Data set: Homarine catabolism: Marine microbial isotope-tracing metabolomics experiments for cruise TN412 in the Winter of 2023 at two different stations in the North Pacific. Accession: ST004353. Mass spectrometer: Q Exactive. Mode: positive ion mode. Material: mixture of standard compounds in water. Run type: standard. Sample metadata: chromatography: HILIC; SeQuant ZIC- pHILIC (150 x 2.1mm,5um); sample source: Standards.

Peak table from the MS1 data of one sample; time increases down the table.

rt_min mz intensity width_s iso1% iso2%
6.87 320.009 5.7e4 53 - -
6.87 112.200 3.3e4 37 - -
6.87 252.967 3.3e4 23 - -
6.87 148.035 3.1e4 14 - -
6.87 313.996 3.1e4 16 - -
6.88 131.070 1.3e5 23 - -
6.88 193.134 8.8e4 44 - -
6.88 428.276 5.2e4 8 - -
6.88 298.097 4.8e4 65 - -
6.88 207.106 4.4e4 25 - -
6.88 159.031 4.2e4 42 - -
6.88 110.072 3.8e4 52 - -
6.88 158.154 3.8e4 51 - -
6.88 330.264 3.6e4 31 - -
6.88 112.176 3.3e4 7 - -
6.88 193.002 3.3e4 7 - -
6.88 111.081 3.1e4 11 - -
6.88 191.091 2.7e4 8 - -
6.90 225.207 1.7e5 89 - -
6.90 343.137 1.4e5 30 - -
6.90 125.071 1.2e5 113 - -
6.90 338.181 1.1e5 21 - -
6.90 352.160 1.0e5 13 - -
6.90 256.166 7.6e4 95 - -
6.90 115.076 6.9e4 21 - -
6.90 325.038 6.7e4 55 - -
6.90 380.192 6.3e4 22 - -
6.90 324.077 5.8e4 13 - -
6.90 357.116 4.8e4 10 - -
6.90 135.102 4.7e4 36 - -
6.90 133.086 4.3e4 20 - -
6.90 166.050 3.4e4 28 - -
6.90 166.975 3.3e4 7 - -
6.90 386.105 3.1e4 20 - -
6.90 243.207 2.8e4 12 - -
6.90 153.055 2.8e4 12 - -
6.90 143.107 2.6e4 8 - -
6.91 215.077 5.4e4 12 - -
6.91 297.049 4.1e4 20 - -
6.93 360.987 4.7e4 32 - -
6.93 335.134 4.6e4 15 - -
6.93 329.280 4.4e4 62 - -
6.93 360.324 2.9e4 16 - -
6.94 385.102 1.6e5 73 - -
6.94 366.212 1.1e5 15 - -
6.94 335.978 3.8e4 15 - -
6.94 122.097 3.2e4 26 - -
6.94 113.060 2.9e4 18 - -
6.97 217.107 9.2e4 34 - -
6.97 432.238 2.7e4 14 - -
6.99 118.123 6.3e4 42 - -
6.99 235.100 3.8e4 24 - -
6.99 87.092 3.4e4 6 - -
6.99 337.047 3.4e4 42 - -
6.99 183.102 2.8e4 16 - -
7.00 174.014 5.1e4 29 - -
7.00 245.096 2.7e4 16 - -
7.00 156.102 2.7e4 16 - -
7.00 321.155 2.7e4 9 - -
7.02 105.045 4.6e4 43 - -
7.02 148.039 3.3e4 17 - -
7.04 77.039 4.1e4 30 - -
7.07 194.098 2.8e4 19 - -
7.08 198.124 3.4e4 30 - -
7.08 207.018 3.4e4 63 - -
7.08 170.129 2.8e4 10 - -
7.08 121.065 2.8e4 12 - -
7.13 298.027 5.9e4 30 - -
7.14 88.051 5.2e4 35 - -
7.14 177.055 5.2e4 89 - -
7.14 236.113 3.2e4 21 - -
7.16 312.041 8.2e4 50 - -
7.16 150.027 4.2e4 89 - -
7.16 339.621 3.5e4 5 - -
7.16 105.045 3.4e4 8 - -
7.16 241.003 3.3e4 18 - -
7.16 209.069 2.9e4 22 - -
7.16 142.123 2.7e4 24 - -
7.17 223.097 4.1e4 80 - -
7.17 147.080 3.6e4 33 - -
7.17 137.046 3.4e4 34 - -
7.17 128.082 3.4e4 12 - -
7.17 111.081 2.8e4 5 - -
7.17 285.200 2.7e4 7 - -
7.17 170.027 2.7e4 17 - -
7.19 304.248 3.2e4 12 - -
7.20 168.985 7.5e4 30 - -
7.20 103.087 6.9e4 57 - -
7.20 103.095 3.2e4 20 - -
7.20 126.053 2.8e4 22 - -
7.22 186.996 4.3e4 14 - -
7.22 109.102 4.0e4 48 - -
7.22 265.104 2.8e4 7 - -
7.22 680.480 2.7e4 5 - -
7.23 152.047 5.7e4 17 - -
7.23 381.298 2.7e4 5 - -
7.25 112.087 1.3e5 43 - -
7.25 143.040 4.9e4 18 - -
7.25 352.036 3.4e4 6 - -
7.25 112.062 3.1e4 10 - -
7.25 127.087 2.8e4 17 - -
7.25 241.003 2.7e4 6 - -
7.26 112.174 6.0e4 11 - -
7.26 112.050 5.9e4 13 - -
7.26 319.055 5.7e4 41 - -
7.26 154.086 3.8e4 63 - -
7.26 160.023 3.3e4 16 - -
7.26 198.113 2.7e4 20 - -
7.28 112.176 5.2e4 9 - -
7.28 288.106 3.8e4 23 - -
7.28 80.948 3.4e4 10 - -
7.29 184.108 6.2e4 22 - -
7.29 394.171 5.2e4 27 - -
7.29 145.985 3.3e4 5 - -
7.29 318.155 3.1e4 18 - -
7.29 422.202 3.0e4 9 - -
7.29 316.285 2.7e4 25 - -
7.31 310.310 4.0e4 32 - -
7.31 112.421 3.2e4 16 - -
7.31 149.060 2.8e4 22 - -
7.32 266.124 1.5e5 30 - -
7.32 335.978 4.0e4 13 - -
7.34 85.051 5.4e4 7 - -
7.34 157.097 5.1e4 28 - -
7.34 142.004 2.9e4 23 - -
7.34 213.124 2.8e4 10 - -
7.34 423.183 2.7e4 13 - -
7.35 111.067 4.8e4 26 - -
7.37 120.066 5.3e4 27 - -
7.37 198.185 3.9e4 39 - -
7.37 87.092 2.9e4 17 - -
7.38 325.114 7.8e4 29 - -
7.38 362.984 4.2e4 8 - -
7.38 168.069 3.7e4 16 - -
7.40 130.159 1.7e5 43 - -
7.40 91.030 8.6e4 51 - -
7.40 145.099 7.4e4 14 - -
7.40 207.062 4.1e4 6 - -
7.40 115.095 4.1e4 31 - -
7.40 96.045 3.6e4 12 - -
7.41 165.014 4.8e4 7 - -
7.41 376.101 4.3e4 8 - -
7.43 101.108 3.0e4 9 - -
7.45 100.040 5.0e4 40 - -
7.46 146.081 9.3e4 29 - -
7.46 357.070 7.6e4 17 - -
7.46 216.096 4.4e4 23 - -
7.48 80.050 1.7e5 72 - -
7.48 234.097 7.9e4 34 - -
7.48 210.058 6.3e4 42 - -
7.48 73.077 3.7e4 28 - -
7.49 126.997 1.1e5 10 - -
7.49 127.147 7.2e4 15 - -
7.49 129.080 6.8e4 8 - -
7.52 422.111 1.4e5 18 - -
7.52 532.440 6.6e4 16 - -
7.52 360.988 6.1e4 15 - -
7.52 290.269 5.6e4 6 - -
7.54 435.106 1.4e5 12 - -
7.54 126.702 1.1e5 13 - -
7.54 600.190 9.6e4 9 - -
7.54 168.099 8.6e4 13 - -
7.54 68.025 6.7e4 9 - -
7.55 194.118 1.7e5 171 - -
7.55 330.060 1.6e5 16 - -
7.55 365.205 1.6e5 15 - -
7.55 119.090 1.3e5 60 - -
7.55 274.274 5.5e4 11 - -
7.57 405.076 1.7e5 8 - -
7.57 572.159 1.4e5 8 - -
7.57 315.195 1.1e5 13 - -
7.57 127.445 1.0e5 11 - -
7.57 118.123 7.1e4 10 - -
7.57 166.123 6.3e4 23 - -
7.57 464.407 5.8e4 4 - -
7.57 89.072 5.4e4 77 - -
7.57 112.421 4.9e4 14 - -
7.57 291.024 4.8e4 9 - -
7.58 130.086 1.1e5 46 - -
7.58 201.091 1.0e5 11 - -
7.58 230.248 5.4e4 15 - -
7.60 60.045 1.0e5 36 - -
7.60 158.081 9.0e4 50 - -
7.60 395.152 6.2e4 12 - -
7.60 184.713 5.2e4 13 - -
7.61 98.072 1.9e5 233 - -
7.61 187.063 1.7e5 11 - -
7.61 247.072 9.5e4 10 - -
7.61 418.137 9.3e4 13 - -
7.61 152.047 7.9e4 23 - -
7.61 288.131 7.1e4 14 - -
7.61 329.280 7.1e4 11 - -
7.61 224.017 6.4e4 12 - -
7.61 168.069 3.7e4 12 - -
7.63 85.048 1.9e5 42 - -
7.63 109.076 4.7e4 11 - -
7.63 166.098 4.7e4 4 - -
7.63 117.066 4.5e4 11 - -
7.64 213.087 9.0e4 33 - -
7.64 186.076 8.4e4 26 - -
